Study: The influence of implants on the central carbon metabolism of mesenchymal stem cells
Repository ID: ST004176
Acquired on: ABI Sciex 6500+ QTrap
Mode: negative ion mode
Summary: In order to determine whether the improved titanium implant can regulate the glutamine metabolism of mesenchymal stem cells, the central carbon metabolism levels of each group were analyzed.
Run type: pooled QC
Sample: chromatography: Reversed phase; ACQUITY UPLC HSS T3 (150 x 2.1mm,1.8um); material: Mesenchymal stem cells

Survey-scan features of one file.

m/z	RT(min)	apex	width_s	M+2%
136.800	15.48	6.7e3	5	-
177.800	15.57	1.8e4	3	-
136.800	15.62	3.0e3	4	-
232.300	15.68	1.7e4	4	-
78.900	15.71	1.3e3	3	-
136.800	15.75	1.7e3	2	-
177.900	15.76	2.0e3	2	-
208.300	15.80	3.7e4	5	-
177.900	15.88	2.7e3	6	-
136.800	15.92	6.3e3	2	-
78.900	15.93	2.0e3	4	-
205.900	15.96	8.7e3	4	-
387.300	16.00	3.0e5	3	-
78.900	16.02	1.7e3	2	-
177.900	16.11	1.7e3	5	-
177.800	16.11	1.0e3	3	-
78.900	16.11	2.3e3	2	-
136.800	16.25	1.9e4	3	-
177.900	16.30	8.5e4	3	-
205.900	16.32	2.3e3	7	-
205.900	16.49	4.3e3	2	-
78.900	16.64	1.7e3	3	-
177.900	16.69	1.3e3	2	-
205.900	16.71	2.7e3	4	-
205.900	16.78	2.7e3	4	-
136.800	16.82	4.3e4	3	-
205.900	16.90	2.3e3	4	-
177.900	17.03	2.0e3	4	-
78.900	17.20	2.7e3	2	-
205.900	17.22	1.7e3	5	-
136.800	17.22	1.3e3	2	-
136.800	17.34	1.7e3	7	-
177.900	17.44	2.0e3	5	-
78.900	17.45	1.7e3	2	-
136.800	17.55	1.7e3	4	-
177.900	17.57	1.3e3	4	-
205.900	17.60	1.7e3	21	-
232.900	17.64	2.1e4	3	-
136.800	17.71	1.3e3	2	-
177.900	17.86	1.3e3	3	-
136.800	17.91	1.7e3	2	-
78.900	17.93	1.7e3	6	-
232.900	17.99	5.2e6	3	-
232.900	18.12	7.5e6	3	-
205.900	18.16	2.7e3	4	-
136.800	18.18	2.3e3	2	-
78.900	18.40	2.7e3	3	-
136.800	18.63	1.7e3	5	-
177.900	18.68	1.3e3	5	-
205.900	18.69	3.0e3	2	-
78.900	18.83	2.0e3	7	-
232.900	18.84	5.7e3	3	-
136.800	18.84	1.0e3	3	-
205.900	18.94	3.0e3	3	-
136.800	18.99	2.0e3	2	-
205.900	19.00	2.7e3	2	-
232.900	19.12	4.3e3	6	-
78.900	19.12	2.3e3	2	-
205.900	19.18	2.0e3	2	-
136.800	19.22	1.3e3	2	-
205.900	19.25	3.0e3	2	-
136.800	19.29	2.7e3	2	-
205.900	19.37	1.7e3	5	-
205.900	19.43	2.3e3	2	-
232.900	19.49	2.3e3	2	-
205.900	19.56	2.3e3	6	-
78.900	19.59	2.3e3	10	-
136.800	19.65	2.7e3	2	-
232.900	19.71	2.3e3	3	-
205.900	19.74	2.7e3	5	-
136.800	19.85	2.0e3	2	-
205.900	19.86	2.7e3	7	-
78.900	19.89	2.0e3	7	-
136.800	19.90	2.3e3	1	-
205.900	19.98	1.7e3	5	-
232.900	20.02	1.7e3	3	-
205.900	20.09	2.7e3	2	-
78.900	20.13	2.7e3	2	-
78.900	20.24	2.7e3	2	-
136.800	20.32	2.7e3	4	-
232.900	20.36	2.7e3	2	-
205.900	20.41	1.3e3	5	-
136.800	20.56	2.0e3	4	-
78.900	20.64	5.3e3	2	-
232.900	20.76	5.0e3	4	-
177.900	20.79	1.0e3	5	-
78.900	20.88	3.3e3	14	-
205.900	21.03	1.3e3	4	-
232.900	21.08	3.3e3	3	-
78.900	21.15	3.7e3	3	-
78.900	21.26	2.7e3	2	-
232.900	21.32	2.3e3	3	-
177.900	21.37	1.7e3	2	-
177.900	21.42	1.3e3	3	-
232.900	21.45	4.0e3	2	-
177.800	21.48	1.3e3	2	-
136.800	21.50	1.3e3	2	-
177.900	21.69	1.0e3	11	-
177.800	21.75	1.0e3	3	-
232.900	21.83	2.3e3	4	-
